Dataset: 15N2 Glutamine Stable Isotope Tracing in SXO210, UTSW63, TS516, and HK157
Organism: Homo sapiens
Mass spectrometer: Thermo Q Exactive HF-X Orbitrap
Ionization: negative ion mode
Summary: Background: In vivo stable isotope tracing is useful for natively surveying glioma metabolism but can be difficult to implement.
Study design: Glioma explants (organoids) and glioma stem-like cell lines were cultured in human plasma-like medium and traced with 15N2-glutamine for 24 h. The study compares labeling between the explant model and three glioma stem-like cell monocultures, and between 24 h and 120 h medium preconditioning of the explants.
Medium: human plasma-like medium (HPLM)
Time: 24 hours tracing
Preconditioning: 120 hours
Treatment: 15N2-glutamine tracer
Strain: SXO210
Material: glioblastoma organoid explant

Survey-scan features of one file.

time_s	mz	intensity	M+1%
135	255.233	7.4e6	-
135	121.041	4.9e6	4
136	135.945	2.3e7	-
137	166.054	4.2e6	-
140	94.981	4.9e7	-
140	101.061	4.4e6	-
144	163.062	5.9e6	-
148	94.981	5.7e7	0
148	172.958	3.3e6	-
149	95.980	2.6e6	-
152	96.977	1.8e6	-
153	94.981	5.7e7	-
153	165.019	2.0e7	-
153	166.054	6.1e6	-
153	95.980	3.0e6	-
153	114.936	1.9e6	-
154	135.945	2.4e7	-
154	119.035	1.8e6	-
157	255.233	7.6e6	-
158	141.017	2.8e6	-
160	242.176	6.3e6	15
160	171.012	3.1e6	7
160	167.020	1.4e6	-
161	155.002	1.2e7	-
162	94.981	6.3e7	-
162	165.019	2.3e7	-
162	166.054	6.1e6	-
162	114.936	1.9e6	-
164	165.056	2.7e6	9
165	248.080	9.2e6	25
169	101.061	4.6e6	-
169	172.958	3.8e6	-
170	228.161	2.2e6	12
171	135.945	2.4e7	-
171	76.970	9.8e6	-
171	255.233	8.2e6	-
171	301.033	3.7e6	13
171	241.085	3.4e6	-
173	135.945	2.3e7	-
174	76.970	8.9e6	-
177	166.054	6.4e6	-
177	163.062	4.9e6	-
178	94.981	5.7e7	0
181	165.041	1.6e6	6
182	101.061	4.4e6	-
183	163.062	4.9e6	-
183	95.980	2.7e6	-
185	76.970	9.5e6	-
187	94.981	5.9e7	-
187	115.040	1.8e6	-
188	172.958	4.2e6	-
190	270.102	1.6e6	-
191	94.981	6.0e7	-
191	135.945	2.3e7	-
191	76.970	9.6e6	-
191	137.941	8.8e6	-
191	255.233	7.8e6	-
191	166.054	7.1e6	5
193	114.936	1.8e6	-
198	101.061	4.4e6	-
199	165.019	2.0e7	-
199	121.031	5.6e6	-
199	172.958	4.5e6	-
201	94.981	5.2e7	-
201	76.970	9.3e6	-
201	141.017	2.5e6	-
203	94.981	5.8e7	0
204	111.020	2.9e6	-
206	111.020	1.1e7	-
209	111.020	1.7e7	-
209	114.936	2.0e6	-
212	111.020	3.9e7	-
214	165.019	2.1e7	-
215	111.020	4.3e7	4
218	114.936	2.4e6	-
219	241.072	3.3e6	27
220	111.020	4.9e7	4
220	112.017	7.6e6	3
221	165.019	2.2e7	-
221	166.054	5.8e6	-
222	135.945	2.0e7	-
222	163.062	3.4e6	-
223	94.981	4.6e7	-
223	255.233	6.5e6	-
226	172.958	2.8e6	3
227	94.981	4.2e7	-
227	111.020	2.9e7	-
227	451.226	1.3e7	28
227	353.049	6.8e6	20
227	163.062	3.7e6	-
227	177.059	1.9e6	12
227	599.321	1.8e6	-
227	524.300	1.8e6	29
228	101.061	4.0e6	-
229	159.066	1.5e6	8
229	255.135	1.5e6	13
230	94.981	3.5e7	-
234	101.061	4.5e6	-
236	261.135	2.3e6	12
237	73.030	1.6e6	-
238	87.045	1.4e6	-
242	94.981	1.0e7	1
242	73.030	1.5e6	-
245	94.981	8.4e6	-
248	101.061	4.7e6	-
248	163.062	1.8e6	-
249	121.030	6.1e6	-
249	141.017	1.8e6	-
252	121.030	6.1e6	-
252	283.265	2.5e6	-
252	135.945	2.1e6	-
252	337.133	1.3e6	15
253	163.062	1.6e6	-
255	126.017	1.4e6	-
257	431.229	3.0e6	22
259	73.030	1.6e6	-
260	166.054	3.1e6	-
260	135.945	1.7e6	-
261	133.992	2.9e6	2
263	155.002	2.8e6	-
264	87.045	1.6e6	-
267	94.981	7.2e6	-
270	101.061	4.5e6	-
270	141.017	2.2e6	-
271	94.981	7.0e6	-
271	255.233	3.9e6	-
271	73.030	1.5e6	-
271	417.214	1.3e6	20
273	119.035	4.8e6	-
273	273.146	2.5e6	11
274	134.047	1.7e6	6
281	101.061	4.1e6	-
282	163.062	1.2e6	-
284	101.061	4.6e6	-
284	166.054	3.1e6	-
284	87.045	1.3e6	-
285	112.052	3.2e6	3
285	73.030	1.4e6	-
287	110.976	2.3e6	-
288	94.981	6.4e6	-
288	137.036	1.8e6	5
292	94.981	6.5e6	-
292	110.976	2.8e6	-
293	119.035	5.3e6	-
294	110.976	2.6e6	-
295	101.061	4.1e6	-
296	243.062	6.8e6	-
297	94.981	6.1e6	-
297	601.324	1.7e6	36
299	111.020	1.5e6	4
300	279.039	1.7e6	10
302	135.031	9.1e6	-
303	119.035	5.8e6	-
303	94.981	5.6e6	-
303	101.061	4.2e6	-
303	141.017	3.0e6	-
309	135.031	1.0e8	6
309	293.052	5.6e6	11
309	101.061	4.7e6	-
309	92.026	2.8e6	3
309	309.026	1.7e6	12
309	136.028	1.4e6	6
310	165.019	1.1e7	-
310	157.013	2.0e6	5
310	587.308	1.3e6	33
312	255.233	2.9e6	-
314	119.035	7.3e6	-
316	87.009	2.5e6	-
316	115.040	1.9e6	4
317	94.981	4.8e6	-
317	101.061	4.2e6	-
318	166.054	2.7e6	-
319	87.009	3.2e6	2
325	166.054	2.7e6	-
328	94.981	4.4e6	-
330	101.061	4.2e6	-
332	119.035	8.6e6	-
332	165.019	7.1e6	-
339	164.072	8.7e6	9
340	119.035	9.6e6	-
340	94.981	2.1e6	-
343	141.017	7.0e6	-
343	101.061	4.2e6	-
343	130.087	3.1e6	-
346	165.019	9.5e6	-
346	141.017	8.2e6	-
348	130.087	1.7e7	0
350	119.035	1.1e7	-
350	165.019	4.9e6	-
351	267.074	2.6e7	11
351	130.088	1.2e7	-
352	218.104	3.8e6	8
353	146.966	7.8e6	-
355	130.088	3.8e6	-
360	101.061	3.7e6	-
361	130.088	4.5e6	-
363	146.966	1.7e7	-
363	141.017	1.2e7	-
363	119.035	1.2e7	0
369	119.035	1.0e7	-
372	89.025	2.1e6	-
373	119.035	1.1e7	-
374	203.083	1.6e6	12
375	165.019	5.4e6	-
376	141.017	1.6e7	-
376	119.035	1.1e7	4
379	89.024	2.3e8	4
381	89.024	2.8e8	0
381	187.042	9.8e7	4
381	186.046	2.3e7	3
381	115.021	1.6e6	-
381	171.028	1.3e6	6
381	87.009	1.3e6	-
383	89.040	2.1e6	3
383	89.026	1.3e6	-
384	187.042	6.8e7	-
384	186.046	1.6e7	-
384	89.009	2.8e6	-
387	89.024	1.2e8	4
387	119.035	1.1e7	-
388	101.061	2.1e6	-
393	89.025	3.7e7	3
394	89.025	3.7e7	3
394	151.026	2.4e7	0
395	165.019	7.8e6	-
395	217.003	2.8e6	-
396	151.026	1.3e7	0
396	119.035	1.1e7	-
396	116.072	2.5e6	-
396	114.056	1.8e6	-
396	116.035	1.5e6	6
398	114.056	5.5e6	5
398	116.035	3.1e6	3
401	89.025	2.2e7	-
402	165.019	8.7e6	-
402	156.991	4.2e6	-
402	217.003	3.8e6	5
403	119.035	1.0e7	-
403	121.030	2.4e6	-
403	101.061	2.1e6	-
403	128.035	1.8e6	-
404	89.025	2.7e7	-
404	116.072	3.5e6	-
408	121.030	1.4e6	-
409	128.035	5.7e6	4
409	237.092	3.8e6	8
409	127.001	1.8e6	-
414	89.025	1.2e7	-
418	89.025	1.2e7	-
418	220.119	2.0e6	7
422	119.035	1.1e7	-
423	141.017	1.2e7	-
423	180.067	3.7e6	8
423	127.001	1.5e6	-
424	89.025	1.2e7	-
427	89.025	8.3e6	-
430	121.030	4.2e6	-
430	172.958	1.9e6	-
430	180.067	1.3e6	-
434	89.025	8.5e6	-
438	119.035	1.0e7	-
439	121.030	5.9e6	-
439	172.958	4.4e6	-
441	141.017	1.0e7	-
441	155.002	7.5e6	-
441	89.025	6.7e6	-
445	89.025	6.1e6	-
445	171.066	1.4e6	7
446	172.958	5.0e6	-
446	94.981	3.6e6	-
448	121.030	9.5e6	-
448	215.033	4.1e6	-
449	165.019	4.3e7	-
449	187.098	3.4e6	9
451	170.833	3.3e6	4
451	168.836	2.1e6	-
453	166.023	4.9e6	-
453	210.932	1.4e6	-
455	88.041	9.8e6	-
455	94.981	4.4e6	-
455	167.022	2.9e6	-
455	135.030	2.7e6	3
455	170.997	1.4e6	-
457	287.052	5.1e6	12
457	101.061	3.0e6	-
457	111.020	2.7e6	4
457	130.051	1.9e6	5
459	283.114	4.9e6	7
460	88.041	3.7e7	2
460	130.062	1.9e7	4
460	121.030	1.9e7	-
460	242.080	1.5e7	7
460	316.117	1.3e7	10
460	387.165	4.9e6	11
460	94.981	3.8e6	-
461	245.043	1.7e7	6
461	171.006	1.4e6	-
462	167.021	2.8e7	5
462	298.115	1.5e6	-
463	165.019	9.7e7	-
463	118.051	1.4e7	3
463	335.050	2.5e6	9
463	112.052	1.5e6	-
464	217.030	4.3e6	-
465	88.041	3.7e7	0
465	124.007	1.1e7	-
465	118.051	4.0e6	-
466	170.833	4.5e6	-
466	292.072	1.3e6	-
468	80.965	2.9e6	-
468	78.919	1.6e6	-
468	292.036	1.3e6	-
469	124.007	8.3e7	-
469	121.030	3.8e7	-
469	215.033	1.8e7	6
469	168.836	4.3e6	-
469	172.830	3.1e6	9
469	80.917	1.7e6	-
469	132.868	1.7e6	-
470	96.970	1.7e7	-
470	271.004	6.4e6	4
470	98.967	5.3e6	-
470	249.022	4.1e6	4
470	181.966	2.7e6	-
470	165.059	2.0e6	-
470	166.039	2.0e6	-
470	286.978	1.7e6	-
471	124.007	1.5e8	2
471	79.957	6.6e6	-
471	258.921	3.5e6	-
472	208.935	2.1e7	-
472	210.932	8.2e6	-
472	92.928	5.5e6	-
472	94.925	3.5e6	-
472	286.912	2.8e6	-
472	312.908	2.4e6	29
472	209.934	2.1e6	13
472	232.925	2.1e6	-
472	94.991	1.3e6	-
473	121.030	4.6e7	-
473	108.013	2.0e7	1
473	198.954	3.0e6	-
473	252.942	2.0e6	-
473	123.982	1.7e6	-
474	89.025	1.6e7	3
474	79.957	6.0e6	-
474	308.099	4.3e6	18
474	330.919	4.2e6	28
474	181.966	2.5e6	-
474	108.902	1.9e6	-
474	288.120	1.8e6	-
474	165.015	1.6e6	15
476	147.056	3.7e7	-
476	96.970	1.6e7	1
476	145.062	7.4e6	6
476	130.957	6.3e6	-
477	165.019	2.9e8	9
477	132.954	2.2e6	-
477	173.082	2.0e6	-
478	146.059	4.0e6	8
478	124.009	2.2e6	-
479	147.056	4.8e7	5
479	129.045	1.7e6	-
480	145.062	7.1e6	7
480	165.024	1.6e6	-
481	96.970	9.5e6	-
481	323.038	2.4e6	13
482	121.030	5.5e7	-
482	155.002	1.3e7	2
483	96.970	3.8e6	-
485	94.981	5.2e6	-
487	89.025	8.2e6	-
488	131.046	2.2e6	3
489	164.980	2.5e6	9
493	165.019	2.4e8	-
493	121.030	6.2e7	5
493	74.025	1.2e7	1
493	172.958	5.1e6	-
495	165.059	2.7e6	9
496	104.035	5.7e6	3
497	165.058	2.3e6	-
498	121.030	5.6e7	-
498	214.049	1.0e7	5
498	164.981	2.1e6	-
499	94.981	4.8e6	-
501	121.030	6.1e7	-
501	165.015	2.2e6	-
501	346.056	1.6e6	11
502	119.035	1.2e7	4
502	242.080	5.4e6	7
502	168.043	3.5e6	4
503	101.061	3.1e6	-
503	165.058	2.5e6	-
505	121.030	5.5e7	-
505	328.059	2.5e6	13
505	102.056	2.0e6	-
506	306.077	5.8e7	11
506	147.043	4.7e6	-
506	307.074	4.2e6	11
506	128.035	3.7e6	10
